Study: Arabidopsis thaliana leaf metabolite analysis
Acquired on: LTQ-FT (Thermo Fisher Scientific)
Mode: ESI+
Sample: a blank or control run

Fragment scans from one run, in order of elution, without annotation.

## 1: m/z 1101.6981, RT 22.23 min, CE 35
339.201: 5
485.257: 12
486.177: 7
504.225: 4
607.314: 8
632.307: 5
647.274: 19
648.343: 8
665.275: 100
666.280: 23
834.462: 5
891.276: 3
892.335: 12
1043.403: 30
1044.551: 11
1083.531: 21
1084.563: 16

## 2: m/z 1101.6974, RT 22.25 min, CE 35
339.244: 3
485.232: 14
486.319: 9
504.338: 3
536.346: 3
607.282: 12
632.289: 4
647.283: 23
648.279: 7
665.231: 100
666.280: 23
745.230: 3
834.164: 5
891.688: 8
892.434: 12
1043.412: 30
1044.568: 7
1083.500: 25
1084.494: 12

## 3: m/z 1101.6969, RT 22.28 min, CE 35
339.142: 5
485.230: 12
486.262: 9
504.149: 4
607.330: 8
608.271: 4
632.268: 5
647.224: 18
648.334: 7
665.278: 100
666.215: 27
746.051: 3
834.348: 4
859.485: 4
891.288: 4
892.273: 15
970.306: 4
988.596: 4
1043.390: 37
1044.398: 10
1083.584: 25
1084.608: 13

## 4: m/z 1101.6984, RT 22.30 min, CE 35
339.194: 7
391.260: 4
485.170: 11
486.196: 9
504.236: 5
536.148: 3
607.309: 11
632.217: 3
647.266: 23
648.171: 6
665.274: 100
666.239: 28
834.169: 5
891.385: 5
892.330: 13
1043.425: 36
1044.458: 8
1083.571: 21
1084.547: 13

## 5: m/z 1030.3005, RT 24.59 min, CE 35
536.164: 45
609.189: 79
654.554: 49
790.320: 50
812.395: 52
893.514: 100
913.603: 78
921.141: 41
923.645: 82
926.371: 80
943.979: 67
960.856: 45
961.881: 61
972.714: 62
978.803: 95
982.316: 76
992.609: 73
994.257: 45
1006.116: 41
1010.995: 85
1012.428: 60
1013.091: 64

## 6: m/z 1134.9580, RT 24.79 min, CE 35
810.440: 12
822.481: 5
829.578: 16
830.433: 6
881.081: 8
984.746: 7
1040.967: 6
1069.735: 10
1077.519: 8
1078.742: 8
1079.680: 14
1086.709: 23
1087.431: 45
1088.505: 15
1089.498: 10
1097.762: 9
1099.593: 13
1101.359: 70
1102.336: 100
1103.391: 10
1115.325: 8
1116.484: 14

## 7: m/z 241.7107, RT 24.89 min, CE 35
95.134: 8
163.185: 6
168.108: 7
181.121: 14
195.170: 16
196.241: 9
197.140: 8
198.129: 7
199.827: 62
201.020: 55
202.021: 18
203.043: 6
203.964: 31
205.149: 34
206.147: 11
213.122: 7
214.206: 8
222.090: 11
223.122: 100
224.053: 20
225.032: 25
226.005: 7

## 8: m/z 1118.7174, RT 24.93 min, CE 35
666.337: 4
1043.236: 5
1099.053: 5
1100.929: 27
1101.600: 100

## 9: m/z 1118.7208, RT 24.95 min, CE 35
665.080: 6
1043.618: 3
1071.380: 3
1094.739: 3
1100.813: 28
1101.559: 100

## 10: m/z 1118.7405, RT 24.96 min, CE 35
1043.575: 3
1096.430: 3
1098.518: 3
1101.397: 100

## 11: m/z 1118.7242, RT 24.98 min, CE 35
1083.590: 4
1090.889: 3
1101.362: 100

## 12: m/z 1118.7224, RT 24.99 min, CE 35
1043.344: 4
1099.279: 7
1100.933: 17
1101.538: 100

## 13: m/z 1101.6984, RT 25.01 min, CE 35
339.272: 6
485.199: 11
486.260: 8
504.241: 3
536.259: 4
598.285: 4
607.320: 9
632.266: 4
647.272: 22
648.441: 9
665.262: 100
666.281: 26
834.253: 5
891.425: 5
892.462: 11
970.484: 3
1043.418: 27
1044.475: 9
1083.591: 16
1084.545: 16

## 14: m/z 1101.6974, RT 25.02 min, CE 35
339.205: 5
391.197: 3
485.327: 14
486.329: 10
504.287: 4
514.289: 3
536.257: 4
607.229: 9
608.220: 4
647.216: 22
648.280: 8
665.213: 100
666.260: 28
834.528: 4
859.298: 5
891.568: 4
892.369: 9
893.314: 3
1043.430: 32
1044.506: 8
1083.579: 18
1084.685: 10

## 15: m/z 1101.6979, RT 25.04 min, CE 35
339.103: 4
391.203: 5
485.219: 13
486.229: 9
504.220: 3
598.316: 4
607.274: 11
632.347: 5
647.245: 20
648.415: 6
665.259: 100
666.344: 27
745.329: 3
834.349: 3
859.403: 6
891.409: 5
892.323: 12
1043.422: 31
1044.477: 5
1083.574: 19
1084.473: 12

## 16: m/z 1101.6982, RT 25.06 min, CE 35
339.147: 7
485.256: 10
486.353: 11
504.262: 4
514.380: 3
607.274: 8
608.279: 3
632.347: 5
647.245: 24
648.220: 6
665.306: 100
666.376: 24
745.386: 4
834.334: 3
859.246: 4
891.469: 6
892.454: 12
1043.382: 30
1044.490: 8
1083.549: 19
1084.674: 11

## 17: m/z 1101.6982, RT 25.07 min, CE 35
339.115: 5
391.279: 3
485.269: 14
486.225: 11
504.169: 4
536.285: 3
607.261: 11
632.310: 4
647.239: 22
648.296: 7
665.255: 100
666.344: 26
745.383: 4
834.314: 5
859.372: 4
891.494: 8
892.518: 13
1043.434: 36
1044.461: 6
1083.568: 28
1084.654: 14

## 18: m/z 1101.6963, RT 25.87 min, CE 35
339.256: 5
485.235: 13
486.201: 9
514.196: 3
607.329: 11
632.360: 5
647.318: 25
648.321: 7
665.258: 100
666.311: 23
745.346: 4
834.397: 4
859.365: 5
891.364: 5
892.344: 13
1043.415: 32
1044.384: 8
1083.494: 22
1084.625: 15

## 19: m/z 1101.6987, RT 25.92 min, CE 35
339.170: 5
485.267: 12
486.183: 8
504.253: 5
536.389: 4
607.334: 10
632.310: 5
647.352: 20
648.265: 8
665.312: 100
666.279: 28
745.286: 3
834.304: 4
859.493: 5
891.237: 4
892.409: 17
1043.407: 32
1044.446: 10
1083.567: 23
1084.625: 11

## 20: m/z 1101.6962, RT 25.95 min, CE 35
339.240: 5
391.223: 4
485.327: 12
486.220: 10
504.088: 3
514.326: 3
536.396: 4
607.307: 9
608.345: 3
647.256: 25
648.369: 9
665.263: 100
666.339: 27
834.214: 5
891.663: 6
892.395: 11
1043.386: 30
1044.468: 9
1083.617: 23
1084.598: 12

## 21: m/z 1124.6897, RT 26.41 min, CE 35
994.614: 6
995.578: 4
1065.621: 100
1066.623: 55
1067.619: 22
1095.523: 3
1105.688: 22
1106.633: 15
1107.682: 5

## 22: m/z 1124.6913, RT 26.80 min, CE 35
994.571: 9
995.738: 4
1037.639: 4
1065.656: 100
1066.642: 67
1067.642: 20
1095.575: 4
1105.625: 22
1106.636: 17
1107.681: 6

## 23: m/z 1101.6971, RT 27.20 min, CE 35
339.212: 6
485.285: 12
486.237: 10
504.351: 4
607.266: 9
632.352: 3
647.265: 19
648.271: 5
665.244: 100
666.262: 25
745.238: 5
834.501: 6
859.298: 5
891.325: 5
892.374: 13
1043.405: 37
1044.479: 5
1083.599: 16
1084.658: 12

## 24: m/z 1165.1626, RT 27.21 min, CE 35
609.336: 34
677.480: 34
747.279: 35
850.209: 54
858.701: 71
1037.609: 35
1048.435: 36
1067.687: 45
1087.819: 86
1097.509: 39
1098.936: 33
1102.691: 93
1105.262: 79
1106.355: 78
1115.280: 64
1119.543: 63
1121.729: 69
1126.568: 43
1136.627: 48
1144.731: 100
1145.381: 96
1147.138: 37

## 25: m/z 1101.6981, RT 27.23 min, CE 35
339.301: 7
485.276: 16
486.237: 7
504.286: 4
536.168: 4
607.248: 10
632.292: 3
647.306: 18
648.393: 8
665.267: 100
666.294: 27
834.380: 5
891.805: 5
892.433: 7
988.159: 4
1043.403: 30
1044.516: 8
1083.579: 23
1084.660: 12

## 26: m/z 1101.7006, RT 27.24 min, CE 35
339.238: 7
391.342: 4
485.254: 14
486.187: 9
504.293: 6
607.281: 10
632.287: 4
647.299: 24
648.377: 7
665.261: 100
666.334: 25
834.354: 4
891.383: 7
892.312: 12
893.414: 4
971.437: 3
1043.407: 29
1044.434: 7
1083.544: 27
1084.548: 10

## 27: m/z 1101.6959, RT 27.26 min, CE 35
339.136: 5
485.255: 12
486.251: 9
504.272: 7
607.336: 10
632.222: 5
647.232: 25
648.284: 10
665.253: 100
666.292: 26
745.278: 3
834.298: 5
892.388: 11
1043.409: 29
1044.359: 10
1083.570: 22
1084.723: 10

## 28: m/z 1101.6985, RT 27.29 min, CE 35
339.296: 5
485.277: 17
486.160: 10
504.265: 4
514.214: 4
536.426: 3
607.307: 9
632.328: 5
633.402: 3
647.278: 25
648.265: 7
665.260: 100
666.328: 31
834.364: 5
891.535: 5
892.328: 15
893.247: 3
1043.475: 36
1044.473: 9
1083.517: 20
1084.651: 11

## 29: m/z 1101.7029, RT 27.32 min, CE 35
339.090: 8
485.322: 13
486.406: 9
504.344: 4
536.250: 4
598.323: 3
607.262: 11
632.316: 6
647.232: 24
648.272: 7
665.287: 100
666.336: 28
745.300: 5
834.578: 4
891.403: 3
892.322: 12
1043.466: 37
1044.565: 8
1083.565: 25
1084.690: 15

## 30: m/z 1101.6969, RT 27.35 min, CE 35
339.270: 5
485.333: 15
486.269: 10
504.219: 4
514.237: 4
536.288: 3
607.259: 9
632.392: 5
647.267: 23
648.385: 6
665.210: 100
666.248: 25
745.320: 6
834.418: 4
859.323: 5
892.419: 14
893.435: 3
970.510: 3
1043.344: 38
1044.508: 4
1083.553: 25
1084.547: 15

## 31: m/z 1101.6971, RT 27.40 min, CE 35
339.179: 3
485.277: 13
486.368: 7
504.313: 6
514.288: 3
607.271: 7
608.354: 3
632.170: 4
647.235: 21
648.348: 5
665.273: 100
666.320: 23
745.244: 4
834.312: 6
859.440: 5
891.633: 6
892.378: 9
1043.460: 31
1044.474: 7
1083.606: 24
1084.680: 14

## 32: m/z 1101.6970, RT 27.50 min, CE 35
339.237: 4
391.225: 4
485.281: 14
486.161: 12
504.235: 5
536.134: 5
607.325: 9
647.292: 22
648.321: 7
665.226: 100
666.388: 25
859.384: 5
891.273: 4
892.342: 12
893.554: 4
1043.435: 31
1044.472: 7
1083.615: 24
1084.676: 12

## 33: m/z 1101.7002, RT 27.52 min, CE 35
339.115: 5
485.273: 13
486.252: 9
504.240: 4
514.324: 3
536.218: 3
607.234: 10
632.325: 5
647.245: 22
648.248: 5
665.258: 100
666.327: 23
745.350: 4
834.367: 5
859.382: 3
891.358: 3
892.382: 13
1043.447: 28
1044.588: 5
1083.539: 22
1084.528: 10

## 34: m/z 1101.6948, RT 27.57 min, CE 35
339.190: 6
485.266: 11
486.197: 8
504.289: 4
607.408: 9
632.256: 7
647.218: 21
648.279: 6
665.238: 100
666.364: 25
745.286: 3
859.338: 4
891.513: 7
892.355: 11
1043.468: 36
1044.449: 6
1083.633: 19
1084.594: 13

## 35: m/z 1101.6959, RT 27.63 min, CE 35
339.124: 5
485.260: 10
486.240: 6
514.175: 3
598.331: 3
607.327: 9
608.418: 5
632.335: 5
647.264: 25
648.346: 7
665.271: 100
666.308: 29
834.312: 5
859.294: 4
891.394: 5
892.401: 10
893.435: 4
988.395: 4
1043.390: 33
1044.519: 10
1083.581: 23
1084.568: 12

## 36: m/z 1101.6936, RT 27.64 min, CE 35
339.172: 5
485.242: 11
486.181: 8
535.733: 3
607.309: 6
608.220: 3
632.219: 5
647.324: 24
648.366: 8
665.266: 100
666.356: 25
833.624: 3
859.419: 4
891.412: 5
892.388: 12
988.382: 3
1043.316: 28
1044.495: 9
1083.515: 19
1084.679: 11

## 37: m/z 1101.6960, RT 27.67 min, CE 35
339.158: 5
391.259: 4
485.203: 13
486.216: 14
504.357: 4
536.242: 5
607.150: 8
632.233: 5
637.229: 3
647.290: 19
648.227: 8
665.256: 100
666.354: 23
834.218: 5
859.124: 7
891.451: 4
892.332: 12
988.473: 3
1043.440: 35
1044.503: 16
1083.553: 24
1084.606: 10

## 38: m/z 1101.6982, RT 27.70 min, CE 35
339.211: 5
485.251: 13
486.251: 8
504.353: 4
514.315: 4
598.262: 3
607.238: 9
632.410: 5
647.222: 25
648.251: 7
665.207: 100
666.298: 28
745.279: 4
859.247: 5
891.612: 6
892.381: 17
971.415: 6
988.489: 3
1043.326: 39
1044.438: 9
1083.496: 22
1084.669: 17

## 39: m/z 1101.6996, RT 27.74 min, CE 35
391.338: 4
485.309: 9
486.271: 10
504.283: 4
536.233: 4
607.243: 9
632.381: 6
637.194: 4
647.275: 19
648.302: 7
665.267: 100
666.297: 26
745.409: 3
834.257: 4
859.400: 4
891.457: 5
892.329: 13
893.454: 3
1043.445: 37
1044.421: 7
1083.555: 22
1084.693: 12

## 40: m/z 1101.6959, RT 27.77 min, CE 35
485.302: 13
486.287: 10
504.268: 4
514.320: 3
607.330: 11
632.234: 6
647.227: 24
648.382: 9
665.324: 100
666.303: 29
745.200: 4
859.475: 4
875.415: 4
891.496: 5
892.454: 13
893.489: 6
1043.418: 37
1044.495: 10
1083.639: 21
1084.715: 13

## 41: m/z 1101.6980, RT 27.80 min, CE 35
339.163: 7
391.318: 5
485.293: 9
486.245: 9
504.273: 5
514.271: 4
607.225: 10
632.294: 4
647.195: 20
648.374: 7
665.259: 100
666.318: 28
745.348: 3
834.305: 5
859.309: 3
891.361: 3
892.342: 15
1043.370: 36
1044.533: 9
1083.506: 21
1084.540: 13

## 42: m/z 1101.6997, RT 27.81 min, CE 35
339.339: 5
485.248: 12
486.212: 10
504.164: 4
536.288: 3
607.287: 10
647.252: 21
648.378: 5
665.216: 100
666.372: 26
834.412: 4
859.302: 4
891.736: 6
892.398: 12
1043.421: 32
1044.416: 7
1083.570: 22
1084.665: 9

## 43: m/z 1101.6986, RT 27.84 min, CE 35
339.179: 4
391.212: 4
485.301: 11
486.280: 11
504.249: 5
514.279: 4
536.190: 4
607.289: 9
632.262: 4
647.184: 22
648.231: 11
665.247: 100
666.344: 30
745.206: 3
834.533: 4
891.609: 4
892.409: 13
1043.427: 34
1044.423: 6
1083.609: 23
1084.674: 12

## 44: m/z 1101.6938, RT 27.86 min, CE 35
339.220: 4
485.212: 14
486.211: 10
504.254: 4
607.164: 10
632.218: 4
647.262: 22
648.389: 7
665.258: 100
666.281: 25
745.293: 3
834.106: 4
859.308: 5
891.813: 4
892.471: 11
1043.382: 41
1044.502: 4
1083.519: 25
1084.547: 11

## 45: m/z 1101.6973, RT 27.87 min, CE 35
339.123: 7
485.260: 14
486.219: 10
504.306: 3
514.300: 3
536.184: 3
598.395: 3
607.184: 11
632.307: 6
647.252: 21
648.338: 7
665.221: 100
666.225: 34
745.163: 3
834.255: 5
891.394: 7
892.357: 20
970.462: 3
1043.328: 39
1044.429: 9
1083.542: 21
1084.542: 12

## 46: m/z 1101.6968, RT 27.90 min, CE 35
339.342: 4
485.240: 13
486.315: 9
504.309: 5
536.226: 3
607.266: 9
632.331: 4
647.301: 21
648.370: 6
665.277: 100
666.341: 28
745.242: 3
834.391: 5
891.512: 5
892.402: 17
1043.463: 32
1044.605: 7
1083.663: 20
1084.761: 8

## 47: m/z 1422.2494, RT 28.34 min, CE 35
665.917: 18
767.076: 14
978.345: 24
978.968: 13
1069.826: 13
1078.026: 73
1078.966: 15
1083.562: 27
1089.934: 49
1154.158: 15
1178.013: 58
1189.818: 39
1191.100: 38
1290.068: 100
1291.044: 33
1316.944: 11
1321.349: 27
1331.241: 37
1339.468: 15
1355.779: 32
1365.508: 23
1384.545: 21

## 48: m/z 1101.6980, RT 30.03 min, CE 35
339.270: 6
391.199: 4
485.337: 12
486.345: 8
504.269: 4
514.345: 3
607.210: 8
632.245: 3
647.262: 22
648.294: 6
665.280: 100
666.396: 23
745.396: 3
834.330: 4
859.449: 4
891.476: 6
892.328: 16
988.524: 4
1043.447: 38
1044.438: 7
1083.595: 22
1084.665: 16

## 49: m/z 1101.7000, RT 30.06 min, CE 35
339.258: 5
485.263: 15
486.240: 9
504.347: 5
536.095: 6
607.286: 10
608.314: 3
632.379: 5
647.335: 21
648.249: 6
665.260: 100
666.376: 21
745.318: 5
834.401: 4
891.448: 6
892.338: 15
1043.430: 36
1044.592: 8
1083.493: 21
1084.667: 11

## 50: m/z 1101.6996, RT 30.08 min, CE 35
339.146: 6
391.297: 4
485.248: 14
486.196: 13
504.247: 5
514.232: 4
607.300: 11
632.321: 6
647.237: 24
648.292: 9
665.288: 100
666.351: 31
745.274: 5
834.418: 6
859.357: 4
891.260: 5
892.370: 18
893.437: 4
1043.372: 40
1044.314: 9
1083.508: 27
1084.652: 13

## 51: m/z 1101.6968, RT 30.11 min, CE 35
339.271: 8
485.248: 11
486.225: 7
504.179: 7
536.278: 3
607.245: 12
647.281: 21
648.340: 6
665.246: 100
666.351: 27
745.368: 5
834.420: 5
859.307: 4
891.398: 4
892.329: 15
893.384: 4
988.452: 3
1043.424: 34
1044.500: 7
1083.615: 28
1084.700: 12

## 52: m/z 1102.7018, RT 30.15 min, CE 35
339.231: 6
485.204: 10
486.270: 12
504.252: 4
536.104: 5
607.259: 11
632.228: 6
647.250: 23
648.253: 10
665.268: 100
666.277: 37
667.248: 5
745.355: 5
859.473: 4
891.380: 4
892.379: 19
893.410: 9
1043.426: 31
1044.391: 20
1083.611: 21
1084.537: 14
1085.630: 4

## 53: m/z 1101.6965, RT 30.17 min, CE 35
339.279: 4
485.288: 16
486.286: 10
504.223: 4
536.297: 4
607.359: 7
632.296: 4
647.309: 21
648.283: 8
665.285: 100
666.274: 23
745.240: 5
834.377: 4
891.415: 6
892.347: 15
1043.398: 33
1044.422: 7
1083.578: 26
1084.674: 9

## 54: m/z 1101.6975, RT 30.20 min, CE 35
339.120: 4
485.296: 16
486.224: 10
504.127: 5
514.305: 4
536.393: 4
607.355: 10
632.363: 5
647.277: 22
648.253: 8
665.249: 100
666.272: 32
834.360: 4
859.373: 4
891.545: 7
892.455: 17
1043.400: 34
1044.551: 10
1083.562: 28
1084.714: 10

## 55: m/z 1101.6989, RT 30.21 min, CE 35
339.175: 5
485.275: 12
486.299: 8
504.291: 5
536.413: 3
607.285: 12
608.364: 5
632.177: 4
647.291: 21
648.206: 10
665.268: 100
666.314: 32
667.303: 5
834.392: 3
891.410: 6
892.300: 17
893.256: 4
1043.403: 30
1044.475: 17
1045.404: 4
1083.573: 23
1084.525: 16

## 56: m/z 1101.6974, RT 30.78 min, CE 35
339.174: 5
485.248: 11
486.231: 13
504.307: 4
514.201: 3
536.364: 5
607.288: 11
632.220: 5
647.243: 25
648.344: 8
665.228: 100
666.376: 27
859.450: 3
891.419: 6
892.357: 14
970.393: 4
988.357: 3
1043.445: 31
1044.599: 6
1083.477: 24
1084.600: 13

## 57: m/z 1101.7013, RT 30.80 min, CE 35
339.111: 5
485.181: 11
486.197: 7
504.235: 4
607.258: 12
632.441: 3
647.259: 20
648.264: 7
665.273: 100
666.243: 22
745.381: 4
834.175: 6
859.462: 4
891.275: 4
892.215: 15
970.437: 4
971.336: 3
988.572: 5
1043.474: 35
1044.565: 10
1083.568: 27
1084.614: 15

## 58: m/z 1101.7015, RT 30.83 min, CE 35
339.135: 4
485.293: 12
486.244: 9
504.216: 5
514.327: 3
607.204: 8
632.332: 3
647.246: 18
648.336: 5
665.307: 100
666.258: 22
745.414: 5
834.202: 4
891.440: 5
892.287: 9
1043.386: 30
1044.501: 10
1083.525: 23
1084.691: 6

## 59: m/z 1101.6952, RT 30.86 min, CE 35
339.189: 6
391.290: 4
485.334: 14
486.282: 9
514.410: 3
607.306: 10
632.258: 3
647.244: 20
648.312: 8
665.312: 100
666.292: 30
745.224: 5
834.363: 4
859.467: 4
892.322: 10
1043.465: 31
1044.579: 10
1083.594: 20
1084.696: 14

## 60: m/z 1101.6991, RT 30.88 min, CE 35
339.074: 7
485.260: 10
486.231: 10
504.233: 5
607.354: 8
632.331: 6
647.355: 24
648.396: 5
665.221: 100
666.272: 31
745.317: 4
834.073: 4
891.458: 8
892.360: 13
1043.371: 29
1044.440: 9
1074.048: 3
1083.590: 19
1084.717: 13

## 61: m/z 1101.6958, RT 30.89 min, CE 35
339.264: 4
485.297: 13
486.305: 10
504.244: 4
536.196: 5
607.266: 10
647.294: 17
648.280: 6
665.208: 100
666.251: 33
667.337: 5
745.334: 4
834.286: 5
891.442: 4
892.347: 18
893.453: 6
988.375: 4
1043.436: 33
1044.564: 17
1083.509: 20
1084.655: 13
1085.596: 4

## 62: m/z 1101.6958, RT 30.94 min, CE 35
339.236: 4
485.308: 12
486.167: 6
504.193: 3
514.222: 3
607.351: 10
632.331: 3
647.313: 20
648.363: 7
665.263: 100
666.331: 30
745.371: 5
834.248: 4
859.455: 5
892.357: 12
1043.374: 29
1044.531: 10
1083.571: 22
1084.673: 11

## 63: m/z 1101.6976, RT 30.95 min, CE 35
339.257: 6
391.286: 3
485.229: 10
486.207: 10
504.331: 4
607.336: 9
632.383: 5
647.339: 18
648.418: 6
665.283: 100
666.261: 28
834.350: 4
859.222: 4
891.402: 6
892.322: 13
893.463: 5
1043.384: 29
1044.425: 10
1083.011: 4
1083.654: 21
1084.600: 12
